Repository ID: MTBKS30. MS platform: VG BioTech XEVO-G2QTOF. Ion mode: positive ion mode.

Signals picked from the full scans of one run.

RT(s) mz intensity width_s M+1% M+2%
402 163.034 2.0e2 2 - -
402 186.982 1.6e2 3 - -
402 167.142 1.3e2 2 - -
402 203.183 1.9e2 1 - -
402 188.960 1.4e2 9 - -
402 231.173 1.1e2 2 - -
402 495.204 1.9e2 1 - -
403 171.151 1.6e2 3 - -
403 541.231 2.7e2 1 - -
403 111.521 2.5e2 3 - -
403 90.505 2.2e2 2 - -
403 652.289 1.8e2 1 - -
403 199.988 1.3e2 1 - -
403 158.006 1.1e2 2 - -
403 223.989 1.9e2 2 - -
403 154.991 1.3e2 4 - -
403 113.018 2.0e2 2 - -
403 185.154 1.3e2 3 - -
403 102.033 1.3e2 3 - -
403 224.164 2.0e2 2 - -
404 199.172 1.4e2 1 - -
404 558.263 2.4e2 1 - -
404 503.213 2.1e2 1 - -
404 128.951 1.9e2 2 - -
404 579.179 1.3e2 1 - -
404 112.519 2.4e2 1 - -
404 186.955 2.1e2 5 - -
404 580.186 1.4e2 1 - -
404 495.215 1.2e2 2 - -
404 91.503 1.5e2 8 - -
404 523.218 1.5e2 3 - -
404 586.291 1.4e2 2 - -
405 184.986 3.0e2 12 - -
405 541.222 2.9e2 4 - -
405 541.232 4.1e2 1 - -
405 113.017 2.1e2 1 - -
405 510.191 1.8e2 2 - -
405 579.197 1.6e2 3 - -
406 579.184 2.2e2 5 - -
406 542.229 2.0e2 2 - -
406 224.165 2.0e2 3 - -
406 511.202 1.4e2 3 - -
406 493.177 1.5e2 1 - -
406 147.929 1.1e2 2 - -
406 558.254 2.6e2 5 - -
406 509.166 2.3e2 2 - -
406 130.966 2.0e2 2 - -
406 153.130 1.4e2 2 - -
406 558.238 1.2e2 2 - -
406 199.988 1.2e2 3 - -
407 648.197 1.1e2 3 - -
407 586.286 1.7e2 3 - -
407 154.988 1.7e2 1 - -
407 169.975 2.0e2 8 - -
407 510.187 2.0e2 2 - -
407 110.022 2.0e2 3 - -
408 147.930 1.6e2 2 - -
409 163.039 3.6e2 3 - -
409 223.986 1.5e2 5 - -
410 355.105 1.1e2 4 - -
410 163.035 2.9e2 3 - -
410 565.206 1.5e2 2 - -
410 171.995 1.1e2 4 - -
410 111.522 2.3e2 1 - -
410 130.970 2.2e2 1 - -
410 190.958 1.4e2 4 - -
410 182.985 1.3e2 6 - -
410 209.156 1.4e2 4 - -
411 224.164 2.3e2 1 - -
411 565.217 1.9e2 2 - -
411 449.115 2.3e2 2 - -
411 295.228 1.8e2 2 - -
411 185.154 1.7e2 2 - -
411 182.961 1.3e2 2 - -
412 195.994 1.8e2 4 - -
412 217.194 1.6e2 4 - -
412 527.193 1.4e2 2 - -
412 197.151 1.2e2 1 - -
412 228.192 4.2e2 1 - -
412 163.035 2.4e2 1 - -
412 190.961 1.1e2 2 - -
412 158.957 4.1e2 2 - -
412 153.128 2.8e2 1 - -
412 130.967 2.0e2 1 - -
413 171.141 1.5e2 1 - -
413 156.993 1.4e2 2 - -
413 91.504 1.4e2 1 - -
413 186.979 1.4e2 2 - -
413 149.930 1.6e2 3 - -
413 149.131 1.4e2 1 - -
413 94.044 1.7e2 1 - -
413 198.188 1.3e2 2 - -
413 199.130 1.2e2 2 - -
413 224.164 2.7e2 3 - -
413 190.958 1.7e2 3 - -
414 630.268 1.4e2 1 - -
414 147.118 1.1e2 3 - -
414 183.139 1.2e2 3 - -
414 193.162 1.1e2 2 - -
414 181.117 1.8e2 1 - -
414 160.098 1.3e2 1 - -
415 211.172 2.2e2 2 - -
415 193.157 2.2e2 2 - -
415 171.132 1.2e2 1 - -
415 449.107 3.0e2 1 17 -
415 223.988 2.3e2 2 - -
415 130.964 1.3e2 3 - -
415 169.976 3.1e2 2 - -
415 534.219 1.7e2 2 52 -
415 267.189 1.1e2 1 - -
415 211.169 2.8e2 1 - -
415 112.516 1.4e2 1 - -
415 154.991 1.2e2 2 - -
416 128.951 2.3e2 1 - -
416 181.125 2.2e2 4 - -
416 449.122 1.2e2 2 - -
416 155.108 1.2e2 2 - -
416 184.986 2.4e2 1 - -
416 355.103 1.4e2 2 - -
416 203.180 1.3e2 2 - -
416 171.144 1.2e2 2 - -
416 158.153 4.5e2 4 - -
417 186.954 2.0e2 2 - -
417 90.505 1.9e2 2 - -
417 153.127 2.2e2 1 - -
417 130.966 1.7e2 5 - -
417 94.045 1.5e2 2 - -
418 110.019 3.9e2 1 - -
418 183.138 1.3e2 1 - -
418 449.106 3.2e2 3 - -
418 224.167 2.0e2 4 - -
418 533.229 1.9e2 3 - -
420 449.116 2.6e2 3 - -
420 190.958 1.3e2 3 - -
420 112.519 1.3e2 3 - -
420 90.507 2.0e2 3 - -
420 158.000 1.5e2 4 - -
421 163.043 2.1e2 4 - -
421 223.990 1.9e2 4 - -
421 293.212 1.3e2 2 - -
421 223.061 1.7e2 2 - -
422 130.970 1.7e2 1 - -
422 182.964 1.4e2 2 - -
422 190.956 1.1e2 3 - -
422 153.129 1.8e2 3 - -
422 113.015 1.8e2 2 - -
422 186.963 1.1e2 1 - -
422 185.157 1.1e2 2 - -
422 163.039 3.3e2 5 - -
422 139.987 2.2e2 5 - -
422 91.505 1.6e2 2 - -
422 149.930 1.6e2 2 - -
422 158.005 1.3e2 1 - -
422 169.980 1.3e2 2 - -
422 171.992 1.2e2 1 - -
423 214.091 3.0e2 4 14 -
423 147.116 2.0e2 4 - -
423 253.214 1.6e2 1 - -
423 224.167 2.2e2 5 - -
423 111.522 1.8e2 2 - -
423 188.954 1.4e2 2 - -
423 209.151 1.2e2 1 - -
423 539.269 1.2e2 3 - -
423 579.174 1.2e2 1 - -
423 558.255 1.1e2 2 - -
424 186.984 1.7e2 2 - -
424 158.005 1.6e2 1 - -
424 156.991 1.4e2 3 - -
424 112.516 1.2e2 1 - -
424 147.930 1.1e2 4 - -
424 184.987 2.9e2 2 - -
424 163.035 2.7e2 2 - -
424 102.035 1.4e2 6 - -
424 141.984 1.3e2 5 - -
425 199.171 1.2e2 2 - -
425 111.519 2.0e2 3 - -
425 449.117 1.8e2 2 - -
425 158.026 1.5e2 2 - -
425 195.994 1.1e2 4 - -
426 158.003 1.4e2 3 - -
426 130.050 1.3e2 4 - -
426 130.963 1.4e2 4 - -
426 91.504 1.6e2 2 - -
426 187.980 1.2e2 1 - -
426 147.116 1.6e2 2 - -
427 90.504 2.8e2 2 - -
427 139.990 1.9e2 1 - -
427 190.958 1.8e2 1 - -
427 186.956 1.8e2 2 - -
427 111.522 2.8e2 2 - -
427 131.536 1.3e2 2 - -
427 449.107 2.8e2 5 - -
427 293.210 1.7e2 2 - -
427 149.132 1.6e2 2 - -
427 130.968 1.4e2 2 - -
427 355.102 1.3e2 2 - -
427 112.517 1.1e2 4 - -
427 156.987 1.3e2 1 - -
428 140.997 1.5e2 1 - -
428 165.986 1.4e2 1 - -
